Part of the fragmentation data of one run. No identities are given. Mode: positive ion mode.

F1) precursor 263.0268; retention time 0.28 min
high (above 20% of base peak) at m/z 205.068 / 80.949.
mid (5-20%) at m/z 82.947 / 135.000 / 206.070.
low (below 5%) at m/z 146.118 / 148.036.

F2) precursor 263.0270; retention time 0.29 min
high (above 20% of base peak) at m/z 205.069 / 80.949 / 82.947.
mid (5-20%) at m/z 206.071 / 164.931.
low (below 5%) at m/z 135.004.

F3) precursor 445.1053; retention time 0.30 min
high (above 20% of base peak) at m/z 205.069.
mid (5-20%) at m/z 80.949 / 263.026 / 206.072.
low (below 5%) at m/z 82.946 / 265.022 / 227.050 / 203.053.

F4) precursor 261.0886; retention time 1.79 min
high (above 20% of base peak) at m/z 170.060 / 188.071 / 142.066.
mid (5-20%) at m/z 171.064 / 145.076.
low (below 5%) at m/z 115.054 / 189.073 / 143.069 / 118.065 / 144.082.

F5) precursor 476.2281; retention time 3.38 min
high (above 20% of base peak) at m/z 221.081.
mid (5-20%) at m/z 222.082 / 177.055.
low (below 5%) at m/z 417.158 / 145.028 / 418.157 / 86.098.

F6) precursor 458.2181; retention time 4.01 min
high (above 20% of base peak) at m/z 381.135 / 399.144 / 369.134.
mid (5-20%) at m/z 382.135 / 400.147 / 366.111 / 309.111 / 277.086 / 383.139.
low (below 5%) at m/z 291.100 / 277.125 / 370.142 / 245.095 / 349.109 / 458.217 / 278.093 / 401.157 / 290.090 / 307.092 / 229.152 / 162.072 / 137.056 / 207.062 / 294.091 / 371.141 / 305.116 / 354.111 / 348.100.

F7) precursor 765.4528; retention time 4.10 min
high (above 20% of base peak) at m/z 385.210.
mid (5-20%) at m/z 268.166 / 386.213 / 288.160 / 183.150 / 595.347 / 161.060 / 310.177.
low (below 5%) at m/z 353.244 / 289.161 / 381.245 / 211.146 / 193.087 / 354.260 / 213.123 / 328.188 / 762.389.

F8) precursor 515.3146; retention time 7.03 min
high (above 20% of base peak) at m/z 459.249 / 104.108.
mid (5-20%) at m/z 313.275 / 146.982 / 460.254 / 478.329.
low (below 5%) at m/z 86.097 / 459.175 / 184.074 / 359.179 / 515.314 / 479.339 / 314.274.

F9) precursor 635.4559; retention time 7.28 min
high (above 20% of base peak) at m/z 355.216 / 337.207.
mid (5-20%) at m/z 356.221 / 635.458 / 338.212 / 373.225.
low (below 5%) at m/z 319.195 / 357.219 / 374.236 / 261.101 / 243.091 / 337.104.

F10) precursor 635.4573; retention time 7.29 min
high (above 20% of base peak) at m/z 355.216 / 337.206.
mid (5-20%) at m/z 356.220 / 373.226 / 635.453 / 261.101 / 338.210.
low (below 5%) at m/z 374.227 / 357.222 / 243.092 / 319.195.

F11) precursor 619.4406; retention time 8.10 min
high (above 20% of base peak) at m/z 540.006 / 619.440 / 477.991 / 558.019 / 475.996.
mid (5-20%) at m/z 455.988 / 415.973 / 393.971 / 413.978 / 331.957 / 351.961 / 541.007 / 353.961 / 289.942.
low (below 5%) at m/z 457.985 / 333.952 / 287.950 / 411.982 / 248.977 / 478.990 / 602.016 / 476.999 / 496.000 / 373.971 / 456.991 / 395.963 / 494.003 / 354.939.

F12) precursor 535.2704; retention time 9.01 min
high (above 20% of base peak) at m/z 535.272.
mid (5-20%) at m/z 507.273 / 435.255.
low (below 5%) at m/z 447.215 / 448.220 / 506.225.

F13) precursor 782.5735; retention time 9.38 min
high (above 20% of base peak) at m/z 184.074.
mid (5-20%) at m/z 782.567 / 146.982 / 599.501 / 723.496 / 600.514 / 577.519.
low (below 5%) at m/z 724.495 / 185.080.

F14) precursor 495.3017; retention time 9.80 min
high (above 20% of base peak) at m/z 495.301.
mid (5-20%) at m/z 494.565 / 495.571 / 495.217.

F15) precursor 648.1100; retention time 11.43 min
high (above 20% of base peak) at m/z 648.439 / 648.106 / 647.750 / 647.426.

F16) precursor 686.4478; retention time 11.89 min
high (above 20% of base peak) at m/z 686.452.
mid (5-20%) at m/z 135.003 / 671.456 / 671.115 / 670.796.
low (below 5%) at m/z 684.447 / 683.434.

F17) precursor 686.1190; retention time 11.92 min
high (above 20% of base peak) at m/z 686.118.
mid (5-20%) at m/z 671.117 / 670.772 / 683.440.

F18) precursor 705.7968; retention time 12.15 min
high (above 20% of base peak) at m/z 705.800.
mid (5-20%) at m/z 690.136 / 533.335 / 690.772.

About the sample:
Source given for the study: food metagenome
MS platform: maXis
Study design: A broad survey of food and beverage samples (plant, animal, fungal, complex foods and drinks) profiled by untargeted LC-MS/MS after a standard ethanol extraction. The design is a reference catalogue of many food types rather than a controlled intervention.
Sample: setting: solid material, frozen; method: C18 reverse phase UHPLC, ESI positive, Bruker maXis impact HD; extract: ethanol-water (19:1); material: Sauerkraut_cooked_NS_as_to_fat_added_in_cooking; food category: food_source_plant
Project: GFOP - Food - Beverage - Data set 1
MassIVE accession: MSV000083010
